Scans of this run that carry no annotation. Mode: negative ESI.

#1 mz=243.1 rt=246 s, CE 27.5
78.9=100; 198.2=4; 213.0=2; 225.1=5; 226.2=4

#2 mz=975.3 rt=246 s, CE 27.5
487.3=100; 567.3=35

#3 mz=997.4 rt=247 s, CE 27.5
509.3=28; 571.2=2; 589.3=100; 590.3=3

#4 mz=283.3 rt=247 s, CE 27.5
221.1=100; 222.1=8; 265.1=39; 266.2=5

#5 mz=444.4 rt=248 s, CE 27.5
128.0=4; 146.0=6; 181.0=8; 194.2=5; 208.1=3; 225.1=22; 296.2=2; 305.1=4; 314.2=31; 315.2=11;
382.2=10; 385.3=5; 399.2=4; 400.3=100; 401.4=23; 425.4=9; 426.2=44; 427.3=15

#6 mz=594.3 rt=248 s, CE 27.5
478.2=3; 496.2=56; 497.3=17; 514.3=35; 515.4=8; 528.3=2; 576.2=100; 577.4=26

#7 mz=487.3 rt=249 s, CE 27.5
199.3=14; 201.9=12; 293.1=12; 311.2=13; 318.0=18; 323.2=17; 324.4=45; 325.4=20; 326.2=67; 367.1=21;
369.5=13; 372.3=37; 401.4=18; 412.3=22; 414.2=13; 417.3=26; 418.1=13; 419.5=23; 420.3=11; 426.3=13;
428.3=12; 442.3=16; 443.2=100; 444.3=20; 454.2=26; 468.4=45; 469.3=54; 470.4=79

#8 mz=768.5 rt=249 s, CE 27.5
357.2=11; 456.3=10; 478.5=12; 543.2=43; 571.4=11; 594.4=13; 605.2=48; 635.2=16; 636.3=31; 663.6=13;
684.7=11; 689.0=45; 694.7=18; 702.0=19; 705.0=15; 714.9=19; 723.4=38; 724.2=35; 725.6=23; 737.2=17;
738.4=23; 748.5=100; 749.7=61; 750.4=17; 752.1=90; 756.0=30; 757.3=16; 758.2=61

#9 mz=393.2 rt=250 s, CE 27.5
313.3=100; 314.4=21

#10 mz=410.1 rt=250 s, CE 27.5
128.0=21; 213.2=2; 281.2=100; 282.3=5; 305.2=10; 335.2=4; 338.0=2; 339.2=3; 348.0=2; 365.2=12;
366.2=16; 367.2=9; 382.0=3; 391.4=9; 392.1=91; 393.2=16; 394.2=2

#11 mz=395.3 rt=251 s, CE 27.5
313.4=35; 314.3=100; 315.3=12

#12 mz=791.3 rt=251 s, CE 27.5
760.9=2; 766.7=100; 770.5=5; 771.1=3; 776.5=29; 777.1=14

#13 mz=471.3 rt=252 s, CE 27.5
321.1=4; 334.3=3; 338.7=4; 339.4=10; 340.3=2; 352.4=43; 353.4=9; 356.3=24; 357.4=11; 365.2=3;
378.3=4; 396.3=100; 397.4=23; 409.3=43; 410.3=12; 414.2=11; 415.3=3; 427.3=55; 428.5=11; 453.4=46;
454.4=8

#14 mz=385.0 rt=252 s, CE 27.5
305.1=100; 306.2=20

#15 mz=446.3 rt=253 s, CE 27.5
127.9=27; 129.1=4; 146.0=12; 255.2=3; 273.3=25; 274.2=4; 278.2=2; 317.1=16; 318.2=4; 384.3=6;
401.2=4; 402.4=58; 403.4=13; 407.0=6; 427.5=11; 428.2=100; 429.3=25

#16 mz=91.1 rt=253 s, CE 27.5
59.1=6; 71.0=9; 89.0=3; 90.9=100

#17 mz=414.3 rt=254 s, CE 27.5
277.2=8; 278.3=2; 294.1=2; 295.3=3; 321.3=14; 322.4=4; 334.5=2; 338.1=10; 339.3=79; 340.2=17;
351.0=2; 352.3=54; 353.3=18; 355.1=19; 356.1=2; 357.3=15; 358.4=2; 370.2=35; 371.3=9; 378.2=5;
395.2=3; 396.3=100; 397.3=32; 398.4=3

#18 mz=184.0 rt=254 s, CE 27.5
57.9=3; 69.1=4; 72.9=10; 87.0=3; 89.0=72; 91.8=9; 92.9=9; 97.1=3; 98.9=7; 101.0=15;
106.9=5; 109.0=14; 111.0=13; 124.8=15; 126.1=6; 127.0=3; 137.5=5; 139.0=100; 139.9=24; 140.9=14;
141.7=3; 153.0=16; 154.1=3; 155.0=7; 165.0=93; 166.0=18; 167.0=7; 168.2=5

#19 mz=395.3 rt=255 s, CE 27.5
154.3=11; 190.3=11; 221.4=8; 227.3=11; 237.0=22; 264.9=13; 295.5=12; 298.4=7; 309.2=36; 310.3=8;
311.2=9; 313.0=9; 315.4=14; 323.3=27; 324.2=9; 333.0=28; 349.2=16; 350.7=41; 352.1=21; 359.2=18;
363.1=22; 366.0=9; 367.8=8; 376.1=25; 377.3=100; 378.3=57; 391.0=12; 395.1=37

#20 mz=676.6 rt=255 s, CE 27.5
566.2=3; 614.3=2; 632.2=3; 641.8=5; 646.2=6; 652.0=59; 656.0=8; 657.3=3; 658.2=2; 659.3=2;
660.6=4; 661.6=52; 662.3=100

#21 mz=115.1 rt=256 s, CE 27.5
70.0=1; 71.0=10; 87.0=1; 96.9=2; 115.0=100

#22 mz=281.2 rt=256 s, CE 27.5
237.1=3; 263.1=100

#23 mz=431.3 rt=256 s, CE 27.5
159.9=100; 161.1=17; 162.0=3; 214.2=3; 244.1=5; 288.2=9; 304.0=38; 305.1=4; 312.0=3; 343.4=4;
346.0=2; 368.1=4; 370.3=6; 371.4=3; 386.3=8; 387.1=3; 388.1=3; 412.6=3; 413.2=6; 414.1=2

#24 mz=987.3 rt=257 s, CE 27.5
803.9=3; 804.7=7; 810.1=4; 818.9=6; 819.8=9; 826.2=10; 827.0=3; 832.3=6; 833.1=3; 841.4=5;
935.1=13; 940.7=17; 941.7=8; 949.8=61; 950.8=22; 955.1=3; 955.9=11; 956.5=11; 957.2=7; 962.8=25;
963.7=11; 964.6=50; 965.2=56; 966.0=14; 969.0=4; 971.8=100; 972.7=35; 973.8=2

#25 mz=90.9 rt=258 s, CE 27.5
59.0=6; 70.9=6; 88.9=3; 90.9=100

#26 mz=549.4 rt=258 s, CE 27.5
386.3=2; 463.4=100; 464.4=18; 475.3=3; 487.4=62; 488.3=22; 505.3=3; 506.3=4; 531.4=50; 532.4=14

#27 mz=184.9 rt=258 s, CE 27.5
69.0=5; 89.0=9; 89.8=4; 97.0=5; 111.1=3; 112.9=3; 115.0=6; 122.8=3; 127.0=6; 138.9=12;
139.9=20; 141.0=38; 142.2=2; 153.1=5; 155.0=2; 165.2=2; 166.4=5; 167.1=100; 185.1=42

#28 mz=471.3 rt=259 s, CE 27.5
277.1=6; 339.3=7; 340.3=2; 352.3=22; 353.3=6; 356.4=18; 357.3=7; 383.5=2; 396.3=100; 397.4=17;
409.3=38; 410.4=8; 414.5=5; 427.3=34; 428.3=10; 452.2=3; 453.3=34; 454.3=13

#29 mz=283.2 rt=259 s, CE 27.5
220.4=3; 238.4=8; 239.0=100; 264.1=19; 265.2=5

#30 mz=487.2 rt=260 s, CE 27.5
173.3=6; 184.9=10; 298.3=8; 319.0=7; 335.5=9; 337.4=6; 361.4=100; 362.4=8; 379.4=7; 383.3=17;
406.2=9; 412.2=11; 413.3=10; 418.2=6; 423.2=11; 424.1=7; 424.8=7; 431.2=21; 442.2=29; 443.1=20;
449.4=6; 456.3=11; 457.3=11; 468.2=49; 469.4=21; 470.3=13; 471.3=8; 478.2=18

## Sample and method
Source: Rattus norvegicus
Mass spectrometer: Thermo Q Exactive Orbitrap
Study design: Study of cerebral metabolite pools in rat brain after acute cocaine injection and after withdrawal following repeated cocaine, compared with controls.
Material: brain tissue
Method: negative mode, reversed phase C18-PFP
Sample: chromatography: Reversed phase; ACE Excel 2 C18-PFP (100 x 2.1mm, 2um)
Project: Cocaine administration and withdrawal
